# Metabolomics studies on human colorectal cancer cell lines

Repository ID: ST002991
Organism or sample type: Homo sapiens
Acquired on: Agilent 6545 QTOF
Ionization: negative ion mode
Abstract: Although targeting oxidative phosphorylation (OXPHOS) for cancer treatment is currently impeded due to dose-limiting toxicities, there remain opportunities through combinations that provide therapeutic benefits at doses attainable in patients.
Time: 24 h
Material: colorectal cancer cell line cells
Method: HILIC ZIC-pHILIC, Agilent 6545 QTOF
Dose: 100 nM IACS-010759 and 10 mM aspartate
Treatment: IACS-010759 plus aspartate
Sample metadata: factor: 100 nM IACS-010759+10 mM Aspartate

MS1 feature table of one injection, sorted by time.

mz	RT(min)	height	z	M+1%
177.056	16.94	7.8e3	-	-
864.276	16.94	2.9e3	1	39
231.005	16.94	2.6e3	-	-
98.974	16.94	2.4e3	-	-
703.194	16.95	2.8e3	-	-
260.036	16.95	2.1e3	-	-
680.225	16.96	2.7e3	-	-
129.053	16.97	4.9e3	-	-
191.056	16.97	4.4e3	-	-
129.019	16.97	4.3e3	-	-
681.212	16.97	4.1e3	1	33
168.043	16.98	7.4e3	-	-
1067.043	16.98	5.3e3	-	-
100.041	16.98	3.5e3	-	-
193.035	16.98	2.6e3	-	-
148.065	16.99	8.6e3	-	-
498.146	16.99	3.0e3	-	-
368.130	16.99	2.6e3	-	-
850.244	16.99	2.5e3	-	-
327.131	16.99	2.1e3	-	-
265.019	16.99	2.1e3	-	-
329.113	17.01	6.3e3	-	-
328.127	17.01	5.5e3	-	-
131.035	17.01	2.6e3	-	-
872.228	17.01	2.4e3	1	44
300.049	17.01	2.2e3	-	-
293.098	17.03	6.8e3	-	-
293.118	17.03	4.2e3	-	-
667.181	17.03	2.0e3	-	-
292.133	17.04	3.9e3	-	-
85.041	17.04	3.2e3	-	-
129.038	17.05	9.3e3	-	-
175.060	17.05	3.8e3	-	-
520.128	17.06	4.5e3	-	-
337.082	17.06	4.1e3	-	-
689.167	17.06	3.3e3	-	-
316.084	17.06	2.8e3	1	28
688.176	17.06	2.1e3	-	-
316.103	17.06	2.1e3	-	-
85.030	17.07	5.7e3	-	-
292.114	17.08	7.2e3	-	-
359.044	17.08	5.4e3	1	22
519.143	17.08	3.0e3	-	-
528.076	17.08	2.3e3	-	-
153.982	17.08	2.2e3	-	-
337.062	17.09	6.8e3	-	-
84.046	17.09	3.1e3	-	-
359.065	17.09	3.0e3	-	-
130.051	17.12	9.6e3	-	-
336.099	17.12	3.3e3	-	-
336.078	17.13	6.4e3	-	-
560.897	17.14	9.4e3	-	-
595.054	17.14	2.3e3	-	-
315.024	17.15	3.6e3	-	-
484.067	17.15	2.2e3	-	-
617.036	17.15	2.1e3	-	-
108.013	17.16	4.2e3	-	-
504.130	17.16	2.4e3	1	37
483.075	17.16	2.0e3	-	-
143.047	17.17	2.5e3	-	-
527.094	17.17	2.1e3	-	-
293.041	17.18	5.8e3	-	-
427.046	17.18	4.2e3	-	-
293.061	17.18	3.3e3	-	-
361.028	17.18	2.3e3	-	-
427.023	17.20	7.2e3	-	-
109.041	17.21	5.7e3	-	-
156.030	17.21	3.7e3	-	-
108.025	17.21	2.3e3	-	-
291.130	17.22	4.4e3	-	-
101.084	17.22	4.0e3	-	-
594.070	17.22	2.4e3	-	-
313.112	17.23	9.2e3	-	-
335.094	17.23	2.6e3	-	-
167.060	17.24	7.0e3	-	-
313.133	17.24	4.3e3	-	-
109.054	17.24	3.3e3	-	-
573.017	17.24	3.0e3	-	-
160.061	17.24	2.0e3	-	-
101.072	17.25	7.4e3	-	-
270.096	17.25	3.6e3	-	-
205.088	17.25	2.9e3	-	-
460.108	17.25	2.1e3	-	-
270.076	17.26	6.9e3	-	-
301.064	17.26	3.3e3	-	-
448.029	17.26	3.0e3	-	-
616.055	17.26	2.7e3	-	-
301.084	17.26	2.5e3	-	-
278.099	17.26	2.1e3	-	-
292.057	17.27	8.7e3	-	-
448.003	17.27	5.4e3	-	-
428.025	17.29	2.9e3	-	-
594.994	17.29	2.9e3	-	-
207.055	17.29	2.1e3	-	-
292.078	17.30	5.0e3	-	-
207.035	17.30	2.7e3	-	-
322.062	17.30	2.3e3	-	-
239.158	17.30	2.2e3	-	-
312.093	17.31	3.6e3	-	-
607.100	17.31	3.4e3	-	-
